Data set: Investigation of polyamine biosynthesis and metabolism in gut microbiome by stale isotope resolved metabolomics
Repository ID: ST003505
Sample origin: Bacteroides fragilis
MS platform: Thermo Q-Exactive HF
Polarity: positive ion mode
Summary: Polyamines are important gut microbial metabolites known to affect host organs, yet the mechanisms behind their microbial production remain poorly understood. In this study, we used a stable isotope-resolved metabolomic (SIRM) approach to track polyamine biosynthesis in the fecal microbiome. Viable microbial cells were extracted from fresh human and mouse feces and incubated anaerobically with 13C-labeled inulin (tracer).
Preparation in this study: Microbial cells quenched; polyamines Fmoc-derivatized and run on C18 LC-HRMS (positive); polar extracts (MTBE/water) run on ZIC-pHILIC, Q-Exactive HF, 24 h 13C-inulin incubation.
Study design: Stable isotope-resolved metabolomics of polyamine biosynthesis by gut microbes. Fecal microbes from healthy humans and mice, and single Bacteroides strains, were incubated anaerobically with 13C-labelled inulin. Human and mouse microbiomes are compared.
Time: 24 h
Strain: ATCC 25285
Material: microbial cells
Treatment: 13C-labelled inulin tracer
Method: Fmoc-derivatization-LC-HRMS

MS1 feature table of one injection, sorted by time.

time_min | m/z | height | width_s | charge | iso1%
8.15 | 324.1232 | 1.0e6 | 6 | - | -
8.15 | 479.6463 | 8.7e5 | 7 | - | -
8.15 | 142.0177 | 8.3e5 | 6 | - | -
8.16 | 611.4051 | 2.9e6 | 16 | 1 | 41
8.16 | 595.4101 | 1.2e6 | 5 | - | -
8.17 | 654.4747 | 7.9e6 | 7 | - | -
8.17 | 382.0961 | 1.2e6 | 9 | - | -
8.17 | 695.2338 | 1.2e6 | 8 | - | -
8.17 | 169.5483 | 9.2e5 | 3 | - | -
8.18 | 179.0758 | 7.9e6 | 5 | - | -
8.18 | 345.6137 | 6.0e6 | 10 | - | -
8.18 | 655.3950 | 6.0e6 | 10 | 1 | 47
8.18 | 371.1965 | 2.1e6 | 7 | - | -
8.18 | 366.0925 | 1.6e6 | 7 | - | -
8.19 | 304.3031 | 8.0e6 | 9 | 1 | 26
8.19 | 298.1438 | 6.0e6 | 11 | - | -
8.19 | 409.1756 | 5.9e6 | 10 | 1 | 23
8.19 | 705.1883 | 3.5e6 | 9 | - | -
8.19 | 734.4734 | 2.9e6 | 7 | 1 | 47
8.19 | 330.1521 | 1.7e6 | 13 | - | -
8.19 | 326.1092 | 1.4e6 | 4 | - | -
8.19 | 635.1968 | 1.3e6 | 6 | - | -
8.19 | 798.2687 | 1.3e6 | 6 | - | -
8.19 | 526.2006 | 1.1e6 | 10 | - | -
8.19 | 399.6387 | 8.3e5 | 6 | - | -
8.20 | 494.2283 | 4.3e6 | 8 | 1 | 33
8.20 | 534.6956 | 3.4e6 | 6 | - | -
8.20 | 483.2133 | 1.7e6 | 14 | - | -
8.20 | 473.1473 | 1.6e6 | 7 | - | -
8.20 | 318.0918 | 1.3e6 | 7 | - | -
8.20 | 643.2760 | 1.2e6 | 6 | - | -
8.20 | 309.1315 | 1.2e6 | 8 | - | -
8.20 | 720.1945 | 1.0e6 | 13 | - | -
8.21 | 464.6595 | 6.5e6 | 7 | 2 | 64
8.21 | 326.1158 | 4.6e6 | 10 | - | -
8.21 | 501.2019 | 4.2e6 | 9 | - | -
8.21 | 673.2440 | 4.0e6 | 9 | 1 | 62
8.21 | 326.1204 | 2.8e6 | 7 | - | -
8.21 | 422.6439 | 2.5e6 | 7 | - | -
8.21 | 388.0520 | 2.1e6 | 15 | - | -
8.21 | 414.1533 | 1.9e6 | 6 | - | -
8.21 | 304.8776 | 1.7e6 | 3 | - | -
8.21 | 255.1589 | 1.5e6 | 10 | - | -
8.21 | 670.2429 | 1.5e6 | 9 | 2 | 101
8.21 | 715.1809 | 1.4e6 | 7 | - | -
8.21 | 327.8509 | 1.1e6 | 7 | - | -
8.21 | 284.1553 | 1.1e6 | 6 | - | -
8.21 | 75.0252 | 9.0e5 | 7 | - | -
8.21 | 516.2104 | 8.6e5 | 6 | - | -
8.22 | 457.1726 | 7.3e6 | 7 | 1 | 28
8.22 | 179.2221 | 3.4e6 | 6 | - | -
8.22 | 713.1830 | 1.9e6 | 8 | - | -
8.22 | 88.0479 | 1.4e6 | 7 | - | -
8.22 | 604.1838 | 1.0e6 | 3 | - | -
8.23 | 304.8689 | 4.9e6 | 4 | - | -
8.23 | 534.1941 | 4.5e6 | 8 | 1 | 39
8.23 | 607.2016 | 2.7e6 | 9 | - | -
8.23 | 706.1927 | 2.0e6 | 10 | - | -
8.23 | 549.7340 | 2.0e6 | 7 | 2 | 66
8.23 | 111.0395 | 1.3e6 | 4 | - | -
8.23 | 120.0658 | 1.0e6 | 12 | - | -
8.24 | 350.1269 | 3.3e6 | 8 | - | -
8.24 | 495.6910 | 3.0e6 | 7 | 2 | 56
8.24 | 658.2563 | 2.9e6 | 7 | 2 | 77
8.24 | 213.1234 | 2.3e6 | 8 | - | -
8.24 | 130.0653 | 1.6e6 | 9 | - | -
8.24 | 172.0755 | 1.6e6 | 4 | - | -
8.24 | 187.0658 | 1.2e6 | 8 | - | -
8.24 | 239.1026 | 1.0e6 | 5 | - | -
8.24 | 139.0547 | 9.6e5 | 16 | - | -
8.24 | 308.1281 | 6.5e6 | 9 | - | -
8.24 | 539.1756 | 4.6e6 | 8 | 1 | 39
8.24 | 190.0862 | 4.2e6 | 7 | - | -
8.24 | 952.4267 | 4.1e6 | 8 | 1 | 86
8.24 | 380.0579 | 3.8e6 | 10 | - | -
8.24 | 437.1978 | 3.6e6 | 8 | - | -
8.24 | 425.2070 | 2.2e6 | 16 | - | -
8.24 | 324.0545 | 2.0e6 | 10 | - | -
8.24 | 112.0396 | 1.8e6 | 7 | - | -
8.24 | 741.3619 | 1.8e6 | 12 | - | -
8.24 | 490.1809 | 1.8e6 | 6 | - | -
8.24 | 176.0625 | 1.8e6 | 13 | - | -
8.24 | 603.1803 | 1.8e6 | 6 | - | -
8.24 | 81.5335 | 1.4e6 | 12 | - | -
8.24 | 343.1650 | 1.3e6 | 6 | - | -
8.24 | 75.0241 | 1.3e6 | 9 | - | -
8.24 | 81.5348 | 1.2e6 | 9 | - | -
8.24 | 435.2087 | 1.1e6 | 7 | - | -
8.24 | 194.1178 | 1.1e6 | 7 | - | -
8.25 | 179.7813 | 3.3e6 | 7 | - | -
8.25 | 397.1758 | 3.3e6 | 8 | - | -
8.25 | 458.1531 | 3.2e6 | 8 | - | -
8.25 | 231.0920 | 2.4e6 | 9 | - | -
8.25 | 541.6898 | 2.2e6 | 3 | - | -
8.25 | 541.1881 | 1.7e6 | 8 | - | -
8.25 | 180.0656 | 1.6e6 | 8 | - | -
8.25 | 112.9843 | 1.3e6 | 8 | - | -
8.25 | 379.6387 | 1.3e6 | 6 | - | -
8.25 | 320.1259 | 1.3e6 | 4 | - | -
8.25 | 112.9863 | 1.0e6 | 9 | - | -
8.26 | 262.0840 | 4.1e6 | 3 | - | -
8.26 | 178.3936 | 3.9e6 | 8 | - | -
8.26 | 413.6523 | 2.4e6 | 7 | - | -
8.27 | 304.8729 | 5.4e6 | 4 | - | -
8.27 | 322.6251 | 2.2e6 | 11 | - | -
8.28 | 667.4871 | 7.3e6 | 11 | - | -
8.28 | 537.2498 | 6.5e6 | 8 | 1 | 47
8.28 | 338.1042 | 5.8e6 | 5 | 2 | 46
8.28 | 730.2799 | 5.8e6 | 8 | 1 | 55
8.28 | 479.1964 | 5.5e6 | 4 | 1 | 51
8.28 | 240.1018 | 5.4e6 | 7 | - | -
8.28 | 392.1937 | 4.6e6 | 13 | - | -
8.28 | 498.1696 | 4.5e6 | 7 | 2 | 59
8.28 | 179.2503 | 4.2e6 | 3 | - | -
8.28 | 136.0758 | 2.6e6 | 10 | - | -
8.28 | 415.6364 | 1.7e6 | 18 | - | -
8.28 | 152.0625 | 1.6e6 | 15 | - | -
8.28 | 105.7016 | 1.4e6 | 9 | - | -
8.28 | 365.1724 | 1.4e6 | 11 | - | -
8.28 | 719.3794 | 1.2e6 | 8 | - | -
8.29 | 179.0975 | 6.0e6 | 11 | - | -
8.29 | 457.6514 | 4.1e6 | 8 | - | -
8.29 | 339.0652 | 3.5e6 | 11 | - | -
8.29 | 286.3104 | 2.6e6 | 9 | - | -
8.29 | 669.4934 | 2.4e6 | 11 | - | -
8.29 | 404.1491 | 1.7e6 | 10 | - | -
8.29 | 714.3014 | 1.6e6 | 9 | - | -
8.29 | 365.6436 | 1.2e6 | 2 | - | -
8.29 | 367.6852 | 1.2e6 | 3 | - | -
8.30 | 500.6699 | 7.7e6 | 13 | - | -
8.30 | 589.1645 | 2.3e6 | 21 | - | -
8.30 | 366.7156 | 1.4e6 | 4 | - | -
8.30 | 369.2465 | 1.2e6 | 12 | - | -
8.31 | 112.0760 | 3.5e6 | 9 | - | -
8.31 | 371.2148 | 2.9e6 | 13 | - | -
8.31 | 105.6996 | 1.7e6 | 13 | - | -
8.31 | 429.1235 | 1.5e6 | 6 | - | -
8.31 | 172.1098 | 1.5e6 | 7 | - | -
8.32 | 179.1015 | 4.1e6 | 13 | - | -
8.32 | 412.2592 | 3.7e6 | 10 | 1 | 32
8.32 | 716.2635 | 2.2e6 | 8 | - | -
8.32 | 179.2526 | 2.0e6 | 4 | - | -
8.32 | 189.1235 | 1.6e6 | 9 | - | -
8.33 | 118.0865 | 8.3e6 | 23 | - | -
8.33 | 668.4904 | 7.8e6 | 10 | - | -
8.33 | 281.2951 | 6.2e6 | 10 | - | -
8.33 | 350.0792 | 6.0e6 | 8 | 1 | 22
8.33 | 501.1717 | 5.6e6 | 11 | 2 | 37
8.33 | 182.0814 | 5.2e6 | 8 | - | -
8.33 | 128.1071 | 4.1e6 | 9 | - | -
8.33 | 487.6577 | 3.1e6 | 10 | - | -
8.33 | 661.2127 | 3.0e6 | 9 | - | -
8.33 | 165.0701 | 2.5e6 | 13 | - | -
8.33 | 331.5981 | 2.3e6 | 16 | - | -
8.33 | 515.6567 | 2.0e6 | 4 | - | -
8.33 | 761.3866 | 2.0e6 | 10 | - | -
8.33 | 407.0684 | 1.9e6 | 5 | - | -
8.33 | 459.1548 | 1.9e6 | 7 | - | -
8.33 | 972.3288 | 1.7e6 | 9 | - | -
8.33 | 182.0684 | 1.3e6 | 12 | - | -
8.33 | 224.1280 | 1.3e6 | 18 | - | -
8.34 | 675.2004 | 6.7e6 | 12 | - | -
8.34 | 757.3839 | 6.6e6 | 10 | 1 | 41
8.34 | 412.3055 | 5.1e6 | 8 | 2 | 58
8.34 | 418.3892 | 3.1e6 | 9 | - | -
8.34 | 91.7988 | 2.8e6 | 8 | - | -
8.34 | 135.0805 | 2.1e6 | 11 | - | -
8.34 | 91.8006 | 2.0e6 | 9 | - | -
8.34 | 624.2414 | 1.9e6 | 6 | - | -
8.34 | 612.4084 | 1.3e6 | 6 | - | -
8.35 | 649.2203 | 5.0e6 | 8 | 2 | 87
8.35 | 656.7288 | 1.8e6 | 7 | - | -
8.35 | 86.0970 | 3.5e6 | 10 | - | -
8.35 | 304.8687 | 3.5e6 | 6 | - | -
8.35 | 494.6650 | 2.9e6 | 11 | 2 | 56
8.35 | 88.0398 | 2.2e6 | 7 | - | -
8.35 | 479.1670 | 2.0e6 | 7 | - | -
8.35 | 594.1895 | 1.6e6 | 18 | - | -
8.35 | 973.3296 | 1.5e6 | 7 | - | -
8.35 | 670.4967 | 1.4e6 | 9 | - | -
8.35 | 634.7246 | 1.0e6 | 5 | - | -
8.36 | 661.1852 | 6.0e6 | 8 | - | -
8.36 | 331.0964 | 5.3e6 | 15 | - | -
8.36 | 329.1493 | 4.9e6 | 9 | - | -
8.36 | 499.2421 | 4.7e6 | 11 | - | -
8.36 | 335.1083 | 3.5e6 | 10 | - | -
8.36 | 407.1648 | 2.9e6 | 7 | - | -
8.36 | 268.1332 | 2.7e6 | 9 | - | -
8.36 | 643.2155 | 2.2e6 | 6 | 2 | 49
8.36 | 358.6357 | 2.1e6 | 14 | - | -
8.36 | 212.0832 | 1.5e6 | 5 | - | -
8.36 | 678.1607 | 1.2e6 | 6 | - | -
8.36 | 174.1231 | 1.1e6 | 8 | - | -
8.36 | 416.1158 | 9.8e5 | 10 | - | -
8.37 | 642.2120 | 6.0e6 | 7 | 2 | 82
8.37 | 647.1964 | 5.0e6 | 11 | 1 | 52
8.37 | 390.3575 | 1.6e6 | 5 | - | -
8.37 | 179.2223 | 1.3e6 | 8 | - | -
8.37 | 605.1368 | 9.6e5 | 12 | - | -
8.38 | 450.6437 | 8.2e6 | 16 | - | -
